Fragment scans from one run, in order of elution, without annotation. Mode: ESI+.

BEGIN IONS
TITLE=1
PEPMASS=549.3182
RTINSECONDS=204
87.046 15
89.059 100
117.090 18
133.085 97
144.078 52
166.089 44
177.113 81
188.101 66
188.130 12
199.124 24
210.117 44
221.138 43
232.130 37
254.141 15
283.173 15
447.193 13
538.326 23
547.302 14
END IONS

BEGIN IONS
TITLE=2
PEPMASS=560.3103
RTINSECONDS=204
89.061 6
133.082 7
137.097 4
143.108 3
144.077 4
177.111 6
210.116 5
232.132 5
233.071 4
254.142 4
333.166 3
335.184 4
549.321 7
549.824 8
557.296 3
557.804 5
558.304 7
560.308 100
END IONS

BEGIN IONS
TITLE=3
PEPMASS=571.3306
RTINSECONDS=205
80.055 10
89.060 67
124.999 16
133.085 61
166.090 51
177.112 67
178.117 11
184.072 100
188.104 46
210.117 39
221.137 16
232.130 42
243.149 12
265.165 27
276.152 20
567.801 26
568.315 16
569.317 24
END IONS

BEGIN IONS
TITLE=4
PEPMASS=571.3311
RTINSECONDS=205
87.044 6
89.058 32
133.084 46
144.078 11
166.091 21
177.110 27
184.073 100
185.076 11
188.103 16
210.115 27
221.139 13
232.127 13
254.141 7
276.154 15
567.810 11
568.307 21
569.294 14
569.331 20
END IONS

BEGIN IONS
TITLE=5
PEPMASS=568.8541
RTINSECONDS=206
89.059 20
133.084 69
144.075 15
166.088 18
167.071 8
178.114 12
184.074 100
188.100 14
199.127 11
210.115 42
221.137 8
232.128 24
254.137 13
276.156 9
283.095 8
566.308 8
567.296 57
568.857 9
END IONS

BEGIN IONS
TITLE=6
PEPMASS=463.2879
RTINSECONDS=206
98.061 2
135.077 2
153.089 3
181.119 2
221.162 2
231.127 2
235.139 2
251.127 3
251.168 2
261.086 3
272.127 2
309.167 2
387.214 2
418.231 2
461.219 5
461.264 4
461.684 2
463.289 100
END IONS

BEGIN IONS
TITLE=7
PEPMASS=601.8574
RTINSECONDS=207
87.045 15
89.063 18
119.085 14
133.089 50
166.088 25
175.134 21
177.111 33
188.103 32
221.136 21
232.129 29
298.168 15
525.292 19
593.349 29
593.849 63
594.339 22
598.262 15
600.321 16
601.857 100
END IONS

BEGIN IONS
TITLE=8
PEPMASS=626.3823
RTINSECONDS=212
89.059 11
133.086 15
155.100 3
177.113 11
199.123 3
221.139 4
243.150 4
331.958 3
393.971 3
414.980 3
478.991 3
541.006 9
542.009 3
559.023 4
622.028 6
623.031 100
623.309 3
624.033 26
END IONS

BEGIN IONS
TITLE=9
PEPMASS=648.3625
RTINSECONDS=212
89.063 6
133.085 5
175.097 5
177.109 7
178.114 5
229.079 6
254.143 5
265.166 5
349.197 7
351.224 6
400.658 4
637.373 6
637.867 6
645.341 6
645.892 15
646.341 5
646.382 13
648.363 100
END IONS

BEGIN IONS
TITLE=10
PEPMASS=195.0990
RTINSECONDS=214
122.070 8
133.085 12
137.094 7
149.114 10
151.049 5
160.059 8
163.036 10
164.041 11
168.081 9
173.025 5
182.058 6
193.081 9
195.097 100
END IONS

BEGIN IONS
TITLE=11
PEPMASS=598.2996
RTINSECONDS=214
86.094 3
123.080 4
124.998 4
184.072 100
185.074 7
211.099 4
225.111 3
229.072 3
249.108 3
268.162 3
283.170 4
299.110 3
335.187 3
482.205 3
595.289 4
595.338 19
596.347 4
598.297 75
END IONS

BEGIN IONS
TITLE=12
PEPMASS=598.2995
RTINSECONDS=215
104.110 3
125.000 6
133.087 2
167.071 3
181.047 2
184.072 100
185.074 5
237.070 2
299.111 6
357.125 2
367.203 3
486.583 3
523.353 2
595.302 4
595.346 6
596.284 2
596.345 5
598.298 56
END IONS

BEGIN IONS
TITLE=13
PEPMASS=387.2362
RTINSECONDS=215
101.098 2
109.066 3
165.055 2
171.092 2
217.078 2
249.094 3
256.108 2
277.268 3
295.128 3
334.172 3
339.117 2
345.196 2
351.230 2
355.126 2
368.174 2
369.198 2
385.220 9
387.236 100
END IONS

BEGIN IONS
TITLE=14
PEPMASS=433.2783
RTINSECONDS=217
79.054 2
121.105 2
133.082 2
167.068 2
184.966 2
199.064 3
203.111 2
232.066 2
233.107 2
239.112 2
287.149 5
313.101 2
375.219 2
413.197 2
417.224 2
431.202 2
431.253 2
433.275 100
END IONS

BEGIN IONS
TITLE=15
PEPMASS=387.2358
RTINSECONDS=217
139.105 3
175.110 3
205.116 4
239.095 3
245.117 3
250.116 3
259.079 3
300.151 3
310.153 3
310.288 3
313.207 4
332.147 3
351.215 2
359.111 2
381.085 3
385.169 3
385.207 3
387.235 100
END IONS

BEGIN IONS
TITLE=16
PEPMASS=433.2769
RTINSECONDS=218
85.061 1
143.041 1
151.075 1
179.075 1
201.069 1
202.102 1
207.054 1
212.083 1
249.104 1
277.138 1
287.142 1
355.185 1
376.160 1
417.219 1
431.159 2
431.228 3
431.265 3
433.277 100
END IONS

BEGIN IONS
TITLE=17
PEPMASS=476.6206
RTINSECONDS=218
80.056 12
89.059 77
90.064 16
102.063 23
111.076 15
124.083 27
133.085 100
155.099 53
166.089 14
168.111 14
177.111 48
199.124 48
347.675 15
389.149 13
443.276 12
471.908 12
474.198 17
474.230 23
END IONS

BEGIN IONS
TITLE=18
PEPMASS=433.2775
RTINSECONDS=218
123.035 2
135.079 1
183.107 1
197.058 2
207.102 1
241.095 1
311.135 2
328.748 1
378.277 2
383.109 2
388.210 1
399.224 1
417.236 2
419.272 1
431.188 3
431.220 3
431.264 3
433.278 100
END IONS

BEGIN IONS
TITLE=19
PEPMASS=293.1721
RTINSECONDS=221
113.073 7
123.081 9
135.085 9
137.092 10
145.098 9
147.121 8
165.095 9
190.165 9
191.105 8
193.158 8
197.048 7
209.116 12
233.099 8
247.172 21
250.177 8
291.154 22
291.205 8
293.175 100
END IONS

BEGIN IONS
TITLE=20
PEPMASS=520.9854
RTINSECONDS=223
80.056 31
89.060 48
90.062 19
102.068 23
133.083 37
155.098 56
177.113 100
221.138 22
294.179 19
347.182 17
349.184 17
364.717 19
504.250 18
505.349 20
517.938 29
518.295 53
519.224 18
519.295 79
END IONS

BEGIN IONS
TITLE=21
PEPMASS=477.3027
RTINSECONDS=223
189.089 5
197.075 5
217.168 4
221.134 4
249.147 9
251.163 29
279.179 5
293.180 5
319.225 4
332.121 5
391.175 5
397.251 4
417.217 5
441.210 4
457.231 4
461.283 4
475.244 11
477.303 100
END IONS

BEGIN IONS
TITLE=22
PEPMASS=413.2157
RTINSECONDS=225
89.059 7
123.076 9
143.094 6
152.062 14
155.097 6
167.138 9
177.099 10
197.088 6
225.107 7
246.091 7
267.115 7
317.216 6
325.136 10
329.097 6
395.276 9
411.224 9
411.266 14
413.212 100
END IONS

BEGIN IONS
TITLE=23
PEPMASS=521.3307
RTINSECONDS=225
102.069 5
111.081 3
123.084 3
138.095 3
177.117 4
233.073 3
233.115 3
251.124 3
251.161 5
277.172 3
291.154 3
324.204 3
465.249 3
469.209 4
502.303 3
503.259 4
519.290 16
521.327 100
END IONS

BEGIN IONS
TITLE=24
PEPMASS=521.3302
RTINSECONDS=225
83.082 2
97.043 2
129.072 3
161.057 2
207.099 3
233.141 3
251.149 4
255.032 3
280.128 2
305.152 2
307.149 3
405.176 3
423.204 3
501.259 3
505.273 3
518.292 3
519.283 15
521.331 100
END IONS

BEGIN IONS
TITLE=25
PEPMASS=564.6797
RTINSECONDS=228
125.095 67
133.085 85
144.072 49
156.060 61
167.071 67
177.115 100
189.131 51
199.128 93
221.115 54
253.093 49
309.173 60
349.198 69
355.118 54
461.230 56
561.255 67
561.341 53
562.284 50
562.325 61
END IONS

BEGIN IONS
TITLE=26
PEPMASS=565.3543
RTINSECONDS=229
153.052 3
167.070 3
245.139 3
302.187 3
309.121 4
323.095 3
349.142 2
356.130 3
385.125 4
391.241 3
423.123 2
509.259 2
527.271 4
562.302 4
563.278 11
563.320 13
563.351 10
565.359 100
END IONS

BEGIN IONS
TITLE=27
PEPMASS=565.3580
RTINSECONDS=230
147.045 3
151.074 6
167.071 8
193.122 5
349.193 4
351.183 5
355.121 4
369.133 4
377.237 4
436.242 3
503.316 4
549.297 4
562.326 3
563.196 4
563.271 10
563.307 12
563.349 16
565.356 100
END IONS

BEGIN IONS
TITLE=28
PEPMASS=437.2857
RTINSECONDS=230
97.029 4
121.063 5
137.061 5
200.106 4
207.136 4
221.074 5
235.132 6
263.125 5
275.152 9
319.234 5
321.172 4
403.247 4
405.229 5
417.245 12
418.224 5
435.239 68
435.272 32
437.287 100
END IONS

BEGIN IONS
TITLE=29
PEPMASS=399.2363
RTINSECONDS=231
81.075 8
83.046 7
107.048 7
111.078 9
143.108 12
147.077 7
154.092 7
193.157 8
228.168 7
243.213 9
284.176 7
362.197 8
365.267 7
372.156 7
379.247 8
382.289 7
397.214 14
399.234 100
END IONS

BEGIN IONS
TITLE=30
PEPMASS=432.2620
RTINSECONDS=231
125.094 70
135.079 100
136.068 54
152.108 65
155.112 65
170.116 93
208.184 56
211.131 59
221.109 74
227.124 65
376.209 56
377.225 57
414.236 63
415.220 76
415.257 61
429.232 59
430.217 93
430.350 57
END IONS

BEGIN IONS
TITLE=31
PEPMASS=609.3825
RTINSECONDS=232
163.071 9
184.073 11
193.091 7
218.081 6
234.117 6
263.086 7
267.165 6
336.184 6
355.112 7
367.207 7
373.697 6
391.168 7
394.285 6
429.183 7
451.203 7
537.318 6
607.304 43
609.383 100
END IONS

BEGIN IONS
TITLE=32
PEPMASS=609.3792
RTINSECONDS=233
167.084 8
193.105 11
229.124 14
247.141 10
283.157 12
298.699 9
323.090 11
325.113 10
337.161 8
353.099 8
355.118 17
388.084 8
422.206 9
512.317 10
593.294 8
606.340 11
607.339 43
609.377 100
END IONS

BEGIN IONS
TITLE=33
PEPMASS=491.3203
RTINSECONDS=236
151.080 4
161.096 4
167.108 5
209.120 4
233.162 3
239.172 3
274.102 4
291.152 4
325.151 3
361.190 4
387.224 3
392.136 3
419.201 5
475.232 4
478.142 3
489.242 22
489.297 5
491.317 100
END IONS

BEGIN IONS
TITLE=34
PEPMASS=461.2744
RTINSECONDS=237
90.067 5
99.043 4
109.102 6
155.109 7
211.133 4
233.073 7
247.062 6
276.146 5
286.159 5
340.983 5
368.992 5
389.247 19
390.260 5
427.228 7
440.244 5
459.205 5
459.243 8
461.270 100
END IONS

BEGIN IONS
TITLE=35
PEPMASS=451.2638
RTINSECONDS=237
127.067 5
137.094 9
207.119 6
209.081 7
245.140 5
251.124 18
291.148 9
335.184 11
349.201 8
351.234 4
353.023 5
387.217 4
414.227 10
433.262 8
448.296 28
449.250 43
449.292 16
451.267 100
END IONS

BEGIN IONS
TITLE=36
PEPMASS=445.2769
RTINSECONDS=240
119.087 4
157.102 2
197.118 3
209.047 2
227.057 2
245.066 3
259.099 3
291.201 3
301.099 3
303.081 3
376.282 2
427.205 4
427.270 2
427.305 2
429.287 2
443.197 10
443.340 3
445.278 100
END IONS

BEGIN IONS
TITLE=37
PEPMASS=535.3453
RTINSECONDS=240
125.095 3
177.092 3
207.102 3
211.142 3
232.105 2
244.097 3
253.077 2
319.169 2
342.999 2
345.164 2
361.193 3
427.231 2
443.223 2
519.344 3
521.316 3
533.262 10
533.308 16
535.344 100
END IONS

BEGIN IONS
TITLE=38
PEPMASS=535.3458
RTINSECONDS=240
143.106 2
153.092 2
165.092 3
167.066 3
251.124 3
265.157 4
283.073 2
294.055 2
299.087 2
477.282 2
515.301 3
517.326 2
519.345 2
532.300 3
533.264 6
533.306 7
533.345 3
535.344 100
END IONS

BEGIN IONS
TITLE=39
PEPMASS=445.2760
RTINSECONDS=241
123.081 3
153.103 2
167.105 2
169.016 2
215.098 2
259.123 2
279.120 2
318.092 2
381.037 3
391.249 2
393.260 2
405.655 3
427.211 2
429.258 2
438.282 3
443.193 4
443.229 5
445.274 100
END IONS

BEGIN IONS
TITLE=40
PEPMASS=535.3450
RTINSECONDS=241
143.105 5
181.085 2
231.095 2
259.165 2
262.138 3
305.177 3
331.184 4
349.203 2
351.178 2
351.239 2
365.232 2
369.208 3
373.207 2
475.269 3
517.302 5
533.274 15
533.310 12
535.341 100
END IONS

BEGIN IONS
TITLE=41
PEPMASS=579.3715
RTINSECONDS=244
139.038 2
154.063 2
158.061 2
205.088 3
239.150 2
258.109 2
318.242 2
337.244 2
351.179 3
363.233 2
436.287 2
466.223 2
574.998 2
576.230 2
576.314 4
577.264 3
577.338 18
579.368 100
END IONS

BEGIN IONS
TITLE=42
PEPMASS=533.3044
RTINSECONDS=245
165.079 21
175.116 14
193.115 19
213.108 15
215.130 15
245.108 19
246.101 14
251.129 14
279.164 15
319.182 14
344.103 15
462.678 15
473.260 21
482.737 15
519.318 23
530.838 15
531.285 31
533.302 100
END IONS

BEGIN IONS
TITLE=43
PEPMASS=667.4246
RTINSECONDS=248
159.119 9
179.067 10
205.089 8
267.166 8
277.218 8
331.203 7
333.176 7
393.224 7
471.191 15
548.663 7
558.851 8
599.364 8
663.397 9
664.355 15
665.278 8
665.324 13
665.400 19
667.423 100
END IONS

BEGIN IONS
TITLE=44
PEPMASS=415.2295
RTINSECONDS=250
90.056 9
97.102 9
113.093 9
135.078 10
151.109 10
171.107 34
175.075 10
208.143 11
213.052 12
227.125 28
233.111 10
338.199 13
359.197 10
395.232 11
397.137 10
413.220 36
413.288 16
415.234 100
END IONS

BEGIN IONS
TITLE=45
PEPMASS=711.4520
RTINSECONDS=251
127.109 6
133.083 6
136.099 6
173.088 9
184.072 8
193.124 6
369.125 6
455.215 5
471.182 12
483.226 8
522.784 6
585.338 6
653.409 7
708.359 12
708.510 7
709.362 6
709.400 8
711.455 100
END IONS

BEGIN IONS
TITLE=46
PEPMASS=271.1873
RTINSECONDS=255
84.087 5
119.076 6
135.115 5
153.134 7
165.128 5
171.099 6
171.121 5
179.069 6
182.102 5
193.122 5
217.195 6
233.183 5
239.133 8
241.067 9
242.153 6
247.063 6
252.206 5
271.188 100
END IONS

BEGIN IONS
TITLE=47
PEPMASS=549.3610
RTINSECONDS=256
99.045 2
143.104 2
155.098 2
161.094 2
195.120 1
201.151 2
247.127 2
295.198 2
325.161 2
333.138 2
349.204 2
352.093 2
529.264 2
531.290 2
546.303 1
547.275 5
547.358 6
549.361 100
END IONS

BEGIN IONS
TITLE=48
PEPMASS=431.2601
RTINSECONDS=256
133.066 2
139.110 2
177.091 2
181.023 2
184.072 2
186.103 2
227.128 2
241.074 2
245.146 2
279.209 2
287.202 3
302.136 2
317.156 2
362.699 2
376.189 2
411.237 2
415.236 2
431.261 100
END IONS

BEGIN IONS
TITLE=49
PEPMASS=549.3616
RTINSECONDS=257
124.092 1
151.073 1
184.074 2
192.072 1
227.163 1
245.115 1
283.105 1
333.183 1
335.180 2
336.196 1
337.204 1
338.232 2
349.200 1
407.213 1
531.306 1
547.290 7
547.334 5
549.362 100
END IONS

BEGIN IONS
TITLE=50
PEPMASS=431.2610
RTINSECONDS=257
133.103 2
183.119 2
201.131 1
221.149 2
222.084 2
227.127 1
238.817 2
241.142 2
286.102 2
349.177 2
351.012 2
371.256 1
391.150 1
395.276 3
415.287 2
417.088 2
429.115 2
431.261 100
END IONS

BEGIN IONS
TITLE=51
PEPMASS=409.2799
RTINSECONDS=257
101.059 100
102.065 6
143.115 5
167.105 7
188.140 6
191.143 5
193.089 8
213.039 7
275.192 7
333.200 6
349.197 6
363.139 6
383.173 6
383.451 5
385.187 6
389.235 6
407.116 7
407.229 13
END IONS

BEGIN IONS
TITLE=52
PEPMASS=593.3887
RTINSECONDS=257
137.064 3
150.098 3
227.132 3
307.162 3
329.098 3
337.173 3
345.167 4
351.217 3
379.208 4
385.196 3
401.224 4
409.271 3
430.415 3
533.267 3
535.246 4
590.337 4
591.313 23
593.388 100
END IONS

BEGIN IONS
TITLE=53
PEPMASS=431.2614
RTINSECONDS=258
83.050 2
127.111 1
157.102 1
177.091 1
192.883 1
199.066 1
205.120 1
227.127 2
245.128 2
295.222 1
395.274 2
396.245 1
412.266 2
413.197 1
429.189 1
429.232 3
429.266 1
431.261 100
END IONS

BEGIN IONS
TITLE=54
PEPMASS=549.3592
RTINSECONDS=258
165.092 1
183.110 2
243.121 2
259.125 1
265.140 2
271.090 2
298.162 1
307.151 2
337.108 1
351.203 1
395.134 1
493.280 2
533.307 3
540.727 2
546.288 2
547.282 4
547.347 5
549.361 100
END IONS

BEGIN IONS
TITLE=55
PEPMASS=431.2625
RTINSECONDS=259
119.089 4
122.104 3
135.114 3
181.059 3
200.113 4
201.113 3
235.094 4
240.118 3
245.132 3
283.144 3
305.116 3
309.171 3
319.110 3
325.675 3
413.252 5
429.192 6
429.238 8
431.263 100
END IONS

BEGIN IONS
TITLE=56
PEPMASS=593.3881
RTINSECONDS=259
127.108 2
143.105 3
280.158 2
305.110 2
307.180 2
325.159 3
351.177 3
397.168 2
410.177 2
451.230 2
555.322 2
577.366 2
590.289 2
590.342 3
591.230 2
591.299 11
591.353 10
593.388 100
END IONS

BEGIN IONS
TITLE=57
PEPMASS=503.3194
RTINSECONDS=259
125.101 4
137.061 3
149.094 5
156.065 3
189.096 5
189.127 4
217.175 3
261.149 3
289.136 3
335.175 4
343.200 3
364.651 4
371.119 4
405.330 4
482.290 4
501.252 4
501.283 11
503.316 100
END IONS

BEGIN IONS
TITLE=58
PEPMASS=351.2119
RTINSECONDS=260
82.075 4
140.018 5
161.067 5
187.107 4
203.110 4
209.078 4
209.129 5
214.998 4
237.104 5
243.045 5
249.104 4
251.179 4
252.142 4
267.153 4
279.044 5
299.118 5
349.190 20
351.214 100
END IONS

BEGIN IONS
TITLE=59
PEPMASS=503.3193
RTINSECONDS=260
121.098 2
135.076 2
139.081 2
177.131 2
179.103 2
207.138 2
233.162 2
259.154 2
265.097 2
265.143 2
290.121 2
451.306 2
469.275 2
483.357 2
487.290 2
501.206 2
501.279 5
503.318 100
END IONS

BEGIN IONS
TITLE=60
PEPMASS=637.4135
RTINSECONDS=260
84.047 3
166.098 3
191.067 2
192.044 3
196.101 3
277.140 3
291.123 3
295.155 2
345.153 3
351.206 4
363.219 3
424.203 3
444.998 3
483.743 3
634.349 3
635.333 9
635.380 18
637.412 100
END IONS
